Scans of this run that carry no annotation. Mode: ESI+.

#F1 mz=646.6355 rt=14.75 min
# ProductMz  norm. int.
646.456  19
646.474  14
646.488  28
646.514  23
646.557  19
646.571  33
646.582  33
646.593  66
646.603  100
646.614  95
646.625  66
646.632  48
646.654  19
646.948  9

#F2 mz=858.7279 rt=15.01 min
# ProductMz  norm. int.
397.381  4
858.723  94
858.735  100

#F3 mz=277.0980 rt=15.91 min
# ProductMz  norm. int.
88.021  7
217.047  29
218.998  29
277.098  100

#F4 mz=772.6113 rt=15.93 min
# ProductMz  norm. int.
283.244  4
772.604  100
772.612  58

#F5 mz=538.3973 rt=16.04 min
# ProductMz  norm. int.
281.049  11
282.059  16
283.047  27
538.391  89
538.401  100

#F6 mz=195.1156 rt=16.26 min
# ProductMz  norm. int.
58.962  10
89.060  40
116.969  20
120.982  30
177.093  20
195.117  100

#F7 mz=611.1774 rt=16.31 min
# ProductMz  norm. int.
356.059  7
611.170  100
611.177  62

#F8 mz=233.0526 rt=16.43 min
# ProductMz  norm. int.
132.006  18
156.005  14
173.014  18
173.027  32
173.032  100
173.038  45
233.049  55
233.054  68

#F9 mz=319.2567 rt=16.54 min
# ProductMz  norm. int.
107.082  8
124.086  8
256.012  8
259.114  16
274.981  16
319.253  75
319.258  100

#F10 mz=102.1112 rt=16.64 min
# ProductMz  norm. int.
58.071  23
60.047  93
60.085  100
74.099  53
74.105  19

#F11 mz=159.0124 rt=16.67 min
# ProductMz  norm. int.
59.055  11
98.971  34
98.974  100
98.978  55
98.983  22
99.978  16
159.010  39

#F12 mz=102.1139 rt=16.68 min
# ProductMz  norm. int.
58.068  18
60.049  66
60.084  100
72.084  11
74.098  38

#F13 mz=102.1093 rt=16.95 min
# ProductMz  norm. int.
58.068  20
60.048  99
60.084  100
74.099  39
74.103  27

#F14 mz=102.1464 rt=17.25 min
# ProductMz  norm. int.
58.069  21
60.048  100
60.084  87
74.098  48

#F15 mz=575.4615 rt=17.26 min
# ProductMz  norm. int.
59.060  25
575.454  100
575.461  84

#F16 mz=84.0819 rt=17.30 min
# ProductMz  norm. int.
56.052  2
56.062  2
84.081  100
84.083  76

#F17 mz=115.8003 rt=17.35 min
# ProductMz  norm. int.
72.082  5
72.087  4
74.099  100

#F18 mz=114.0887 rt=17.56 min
# ProductMz  norm. int.
55.024  3
56.051  3
58.069  3
69.069  3
70.030  3
70.069  3
79.052  3
79.061  6
85.941  3
86.095  3
96.089  3
114.090  100
114.093  37

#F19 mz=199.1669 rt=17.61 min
# ProductMz  norm. int.
69.072  40
98.975  19
111.114  34
111.119  40
157.977  26
158.005  79
158.011  100
158.018  40
199.168  86

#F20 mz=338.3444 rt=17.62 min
# ProductMz  norm. int.
59.063  100
60.066  14
338.343  71

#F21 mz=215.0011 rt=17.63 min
# ProductMz  norm. int.
59.063  23
59.068  9
127.082  9
127.112  9
139.921  14
155.119  9
156.949  18
156.954  14
157.023  9
173.098  9
173.127  14
215.002  100

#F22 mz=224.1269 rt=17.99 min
# ProductMz  norm. int.
58.079  2
93.067  4
165.049  4
182.169  4
207.160  9
224.127  100

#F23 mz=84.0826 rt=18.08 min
# ProductMz  norm. int.
84.044  11
84.077  44
84.079  61
84.082  100
84.086  39

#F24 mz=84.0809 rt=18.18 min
# ProductMz  norm. int.
84.041  4
84.051  9
84.078  68
84.081  100
84.084  68

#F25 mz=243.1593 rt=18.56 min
# ProductMz  norm. int.
113.054  32
113.060  45
157.096  23
180.938  23
187.144  87
187.148  100
201.119  32
201.967  32
243.163  45

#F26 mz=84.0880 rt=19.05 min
# ProductMz  norm. int.
83.975  5
84.050  5
84.056  10
84.080  100
84.083  95
84.091  28

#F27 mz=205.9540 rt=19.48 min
# ProductMz  norm. int.
146.910  21
146.915  45
146.919  79
146.929  17
149.019  29
149.024  66
150.023  100
150.029  79
205.956  33

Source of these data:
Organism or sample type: Homo sapiens
Preparation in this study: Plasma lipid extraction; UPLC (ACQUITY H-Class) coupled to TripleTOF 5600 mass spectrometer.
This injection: clinical group: cervical cancer; material: plasma
Study: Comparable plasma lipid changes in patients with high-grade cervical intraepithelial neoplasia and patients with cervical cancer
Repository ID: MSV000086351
